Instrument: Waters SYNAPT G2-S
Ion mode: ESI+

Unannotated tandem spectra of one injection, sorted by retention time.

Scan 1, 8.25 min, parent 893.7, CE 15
86.1:79 120.1:100 129.1:55 136.1:55 177.3:49 298.3:46 799.8:60 802.2:69 808.2:50 870.9:56 883.9:45 885.9:43 893.9:56 894.0:43

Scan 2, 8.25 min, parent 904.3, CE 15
84.1:60 86.1:69 120.1:61 136.1:80 314.2:59 772.7:67 773.9:82 818.2:74 859.0:59 865.1:68 873.9:74 891.7:94 895.9:67 898.8:100

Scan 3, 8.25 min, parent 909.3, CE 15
120.1:70 129.1:68 136.1:56 791.1:100 795.4:67 829.1:78 838.0:55 847.1:77 861.9:52 868.1:48 896.9:63 903.7:81 904.6:84 909.7:65

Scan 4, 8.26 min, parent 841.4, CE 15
70.1:59 86.1:62 120.1:93 129.1:100 136.1:69 742.4:52 757.3:65 787.3:51 790.1:57 798.2:65 835.9:56 841.3:80 841.4:92 841.5:74

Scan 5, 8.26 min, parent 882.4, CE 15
84.1:54 86.1:65 120.1:100 129.1:88 136.1:88 627.4:79 694.5:61 720.0:65 737.2:59 758.0:53 776.7:58 869.3:63 874.1:90 882.3:59

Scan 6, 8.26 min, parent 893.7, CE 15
86.1:63 120.1:64 129.1:59 136.1:46 770.9:46 802.8:48 809.6:49 848.4:60 857.5:76 878.4:50 886.3:68 893.8:100 893.8:79 894.0:49

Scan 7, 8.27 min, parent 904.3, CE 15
84.1:56 120.1:85 136.1:61 785.0:62 789.7:64 863.3:73 864.3:60 865.5:53 876.2:61 892.0:100 893.2:55 893.8:63 894.4:61 900.8:95

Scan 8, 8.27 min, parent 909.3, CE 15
86.1:93 136.1:74 826.1:72 834.2:100 846.0:68 884.5:81 890.9:91 896.0:85 899.5:98 900.7:71 903.8:94 904.4:73 909.4:96 909.4:78

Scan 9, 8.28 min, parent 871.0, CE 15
57.1:100 57.3:73 65.4:74 66.7:64 71.7:74 85.3:62 104.8:63 139.3:71 226.3:69 226.9:62 781.7:64 787.1:67 808.9:64 837.3:70

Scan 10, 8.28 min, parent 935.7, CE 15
120.1:69 202.8:93 309.5:65 755.3:100 795.9:72 797.8:67 844.2:89 852.8:67 865.7:69 897.3:76 911.6:70 927.0:73 933.6:76 935.7:95

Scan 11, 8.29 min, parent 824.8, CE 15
84.1:54 86.1:88 120.1:100 129.1:75 136.1:80 693.6:67 730.5:52 808.4:59 811.0:87 814.6:71 819.0:56 819.3:56 821.4:58 824.8:97

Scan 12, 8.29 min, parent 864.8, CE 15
84.1:98 90.9:91 120.1:82 136.1:85 659.6:72 728.2:70 734.2:73 745.9:86 781.9:79 845.8:86 853.4:72 856.1:82 860.6:100 862.9:76

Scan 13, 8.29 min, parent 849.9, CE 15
86.1:79 129.1:92 136.1:79 741.6:73 751.4:65 783.6:87 787.2:100 787.6:97 800.6:63 808.5:93 815.3:62 825.6:69 841.1:84 850.3:66

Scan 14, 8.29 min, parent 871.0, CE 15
70.1:72 84.1:55 86.1:65 120.1:71 129.1:99 136.1:91 766.8:70 778.8:52 817.0:55 819.5:78 836.9:56 860.1:76 864.5:100 871.3:66

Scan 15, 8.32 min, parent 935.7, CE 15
801.1:34 839.7:40 871.7:51 885.4:33 890.5:38 902.2:36 911.3:52 913.5:35 928.6:37 931.9:35 933.2:100 933.9:31 935.9:34 936.0:62

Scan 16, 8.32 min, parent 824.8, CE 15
120.1:100 129.1:84 136.1:49 637.6:82 748.4:56 761.8:65 781.1:45 795.8:65 797.9:60 808.0:45 811.8:46 821.8:51 822.8:77 824.5:57

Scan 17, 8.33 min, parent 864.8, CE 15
110.1:78 129.1:84 136.1:71 721.3:73 748.4:96 779.6:96 781.3:79 801.5:93 830.4:87 830.6:68 835.1:86 857.2:91 857.9:87 861.7:100

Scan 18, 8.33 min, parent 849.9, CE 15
70.1:71 120.1:69 136.1:84 200.3:56 725.8:59 763.4:87 772.3:64 790.3:68 804.3:88 807.5:69 839.1:100 843.4:65 849.5:57 849.6:74

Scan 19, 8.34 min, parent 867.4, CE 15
53.0:100 55.0:81 62.7:88 72.3:82 74.2:94 96.6:75 116.3:80 151.9:82 162.5:97 741.4:80 769.8:86 775.3:75 850.8:77 865.5:77

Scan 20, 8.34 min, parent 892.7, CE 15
86.1:76 120.1:77 129.1:88 136.1:100 798.6:89 839.0:65 849.7:62 887.7:65 890.0:74 890.8:95 891.2:80 892.4:83 892.6:91 892.6:84

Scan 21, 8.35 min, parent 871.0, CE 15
86.1:73 120.1:74 129.1:100 136.1:78 608.4:60 773.4:80 776.8:88 803.1:77 811.6:60 833.4:92 861.2:90 867.0:83 870.6:66 870.8:75

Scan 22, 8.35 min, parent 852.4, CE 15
86.1:93 120.1:99 136.1:97 687.6:75 762.0:81 787.4:68 789.6:74 796.9:100 831.3:72 843.9:76 848.3:76 849.6:79 850.0:83 852.1:78

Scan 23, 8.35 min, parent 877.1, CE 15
84.1:64 86.1:51 120.1:73 129.1:90 136.1:78 741.1:49 758.2:57 778.2:84 844.6:53 849.9:58 854.6:54 856.4:100 865.9:57 877.2:55

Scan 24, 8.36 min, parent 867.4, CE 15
86.1:77 120.1:99 666.6:78 737.2:60 779.6:62 797.7:71 820.7:60 829.5:68 839.1:73 847.4:100 854.3:67 862.5:64 862.7:73 867.6:83

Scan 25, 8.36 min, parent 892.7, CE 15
86.1:70 120.1:89 129.1:100 764.4:47 788.5:51 855.4:68 856.9:76 863.5:71 880.1:48 881.2:53 883.2:62 884.4:47 889.7:62 891.1:87

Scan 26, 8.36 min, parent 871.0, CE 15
120.1:70 129.1:54 239.3:100 654.6:36 681.0:54 729.8:35 793.2:40 807.0:39 829.3:46 829.4:38 832.9:44 849.1:49 851.0:54 858.6:36

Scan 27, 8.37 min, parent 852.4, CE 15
86.1:73 120.1:100 129.1:81 136.1:81 759.6:50 769.4:50 772.7:57 804.5:49 815.4:69 829.3:71 831.8:65 849.7:58 849.9:54 852.8:66

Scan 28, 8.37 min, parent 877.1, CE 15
86.1:61 136.1:61 673.4:45 767.6:47 773.4:57 786.4:55 805.0:49 813.5:52 818.2:47 844.4:80 847.1:60 866.6:53 869.8:73 871.5:100

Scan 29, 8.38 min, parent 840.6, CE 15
55.9:76 61.4:68 63.6:67 71.8:76 76.5:71 88.7:63 89.1:66 117.1:73 129.1:81 453.3:78 750.7:73 775.4:64 791.5:100 820.9:69

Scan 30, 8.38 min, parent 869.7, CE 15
86.1:54 109.6:58 120.1:76 129.1:82 136.1:76 804.9:49 806.9:66 813.8:67 817.3:60 832.6:62 834.2:53 852.6:56 857.6:100 866.8:74
